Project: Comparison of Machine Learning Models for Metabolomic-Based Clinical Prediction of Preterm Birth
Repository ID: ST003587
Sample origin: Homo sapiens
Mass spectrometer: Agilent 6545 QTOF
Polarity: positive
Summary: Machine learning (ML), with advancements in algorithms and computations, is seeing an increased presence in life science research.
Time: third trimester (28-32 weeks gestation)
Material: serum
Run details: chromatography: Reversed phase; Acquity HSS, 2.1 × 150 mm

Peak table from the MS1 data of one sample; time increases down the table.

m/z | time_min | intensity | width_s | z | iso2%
567.348 | 10.81 | 1.5e3 | 4 | 1 | -
367.186 | 10.81 | 9.9e2 | 5 | - | -
273.664 | 10.81 | 5.9e2 | 5 | - | -
546.375 | 10.82 | 1.3e3 | 13 | - | -
530.355 | 10.82 | 5.6e2 | 8 | - | -
451.280 | 10.83 | 5.6e2 | 13 | - | -
537.360 | 10.83 | 8.5e2 | 11 | - | -
665.425 | 10.84 | 2.3e3 | 13 | 2 | -
529.329 | 10.84 | 6.9e2 | 10 | - | -
545.873 | 10.85 | 2.3e3 | 13 | 1 | -
295.166 | 10.85 | 1.6e3 | 4 | 1 | -
663.449 | 10.86 | 7.0e2 | 14 | - | -
409.197 | 10.86 | 2.0e3 | 3 | 1 | -
662.947 | 10.87 | 9.2e2 | 14 | - | -
514.653 | 10.87 | 7.4e2 | 13 | 3 | -
429.302 | 10.87 | 5.8e2 | 10 | - | -
431.278 | 10.90 | 4.0e3 | 12 | 2 | -
643.412 | 10.90 | 2.9e3 | 13 | - | -
649.447 | 10.90 | 1.9e3 | 10 | 1 | -
428.800 | 10.90 | 1.2e3 | 11 | - | -
840.571 | 10.90 | 6.7e2 | 10 | - | -
314.304 | 10.91 | 1.6e3 | 3 | - | -
640.934 | 10.91 | 1.3e3 | 13 | - | -
354.262 | 10.91 | 8.0e2 | 4 | - | -
537.870 | 10.91 | 5.7e2 | 20 | - | -
643.913 | 10.92 | 1.7e3 | 14 | - | -
331.187 | 10.92 | 1.7e3 | 3 | 1 | -
839.568 | 10.92 | 1.7e3 | 9 | - | -
518.367 | 10.92 | 1.3e3 | 2 | 1 | -
345.238 | 10.92 | 9.8e2 | 5 | - | -
339.156 | 10.93 | 2.1e3 | 4 | 1 | 36
641.435 | 10.93 | 9.4e2 | 11 | 2 | -
515.346 | 10.93 | 6.4e2 | 15 | - | -
465.244 | 10.93 | 6.1e2 | 4 | - | -
644.414 | 10.95 | 8.1e2 | 12 | - | -
523.861 | 10.96 | 2.5e3 | 12 | 2 | -
200.083 | 10.96 | 6.8e2 | 6 | - | -
57.070 | 10.96 | 5.6e2 | 5 | - | -
499.978 | 10.97 | 7.2e2 | 14 | - | -
411.092 | 10.97 | 1.6e3 | 4 | 1 | -
409.197 | 10.97 | 1.5e3 | 5 | 1 | -
363.109 | 10.97 | 6.1e2 | 5 | - | -
179.570 | 10.98 | 5.5e2 | 5 | - | -
445.293 | 10.98 | 1.4e3 | 4 | 1 | -
205.085 | 10.98 | 7.3e2 | 5 | - | -
635.432 | 10.98 | 6.2e2 | 4 | - | -
621.900 | 10.99 | 2.0e3 | 13 | 2 | -
619.422 | 11.01 | 9.5e2 | 12 | 2 | -
591.405 | 11.02 | 9.9e2 | 3 | - | -
500.312 | 11.02 | 5.5e2 | 16 | 3 | -
621.399 | 11.03 | 3.2e3 | 13 | - | -
618.920 | 11.04 | 1.3e3 | 14 | - | -
354.262 | 11.04 | 1.2e3 | 4 | 1 | -
409.265 | 11.05 | 2.2e3 | 10 | 2 | -
353.207 | 11.05 | 1.5e3 | 4 | 1 | -
547.379 | 11.06 | 1.7e3 | 4 | - | -
485.302 | 11.06 | 8.6e2 | 12 | - | -
501.847 | 11.06 | 2.1e3 | 12 | - | -
795.541 | 11.07 | 1.6e3 | 11 | - | -
503.353 | 11.07 | 2.2e3 | 4 | - | -
493.334 | 11.07 | 6.7e2 | 12 | - | -
716.960 | 11.08 | 5.7e2 | 13 | - | -
498.398 | 11.08 | 6.8e2 | 5 | - | -
502.349 | 11.09 | 1.2e3 | 13 | - | -
605.421 | 11.09 | 8.9e2 | 9 | - | -
485.637 | 11.09 | 5.9e2 | 15 | - | -
504.827 | 11.09 | 2.7e3 | 12 | - | -
331.223 | 11.09 | 1.3e3 | 6 | 1 | -
716.458 | 11.09 | 7.3e2 | 14 | - | -
796.544 | 11.09 | 7.0e2 | 12 | - | -
350.304 | 11.10 | 7.0e2 | 5 | - | -
459.327 | 11.11 | 3.7e3 | 4 | 1 | -
454.372 | 11.11 | 6.0e2 | 4 | - | -
596.907 | 11.11 | 1.4e3 | 14 | 2 | -
350.325 | 11.13 | 9.5e2 | 5 | - | -
599.385 | 11.13 | 3.6e3 | 12 | 2 | -
394.351 | 11.13 | 8.3e2 | 4 | - | -
470.627 | 11.14 | 5.9e2 | 15 | - | -
694.947 | 11.14 | 7.3e2 | 14 | 2 | -
600.388 | 11.15 | 7.3e2 | 14 | - | -
373.233 | 11.17 | 1.2e3 | 4 | 1 | -
581.363 | 11.17 | 8.7e2 | 7 | - | -
691.967 | 11.18 | 6.3e2 | 10 | - | -
482.814 | 11.20 | 2.0e3 | 12 | - | -
480.336 | 11.20 | 8.8e2 | 11 | - | -
694.445 | 11.22 | 9.6e2 | 14 | - | -
751.515 | 11.22 | 1.5e3 | 10 | 1 | -
479.834 | 11.22 | 1.5e3 | 12 | - | -
361.176 | 11.22 | 1.3e3 | 5 | - | -
297.239 | 11.22 | 9.9e2 | 12 | - | -
577.874 | 11.23 | 1.9e3 | 12 | - | -
574.894 | 11.23 | 1.4e3 | 13 | - | -
301.213 | 11.23 | 5.8e2 | 8 | - | -
577.372 | 11.24 | 3.6e3 | 12 | 1 | -
672.433 | 11.24 | 1.3e3 | 14 | 1 | -
309.181 | 11.25 | 5.9e2 | 7 | - | -
672.934 | 11.26 | 1.1e3 | 12 | 2 | -
373.233 | 11.27 | 1.6e3 | 5 | 1 | -
669.955 | 11.27 | 7.0e2 | 12 | - | -
387.252 | 11.27 | 5.6e2 | 10 | - | -
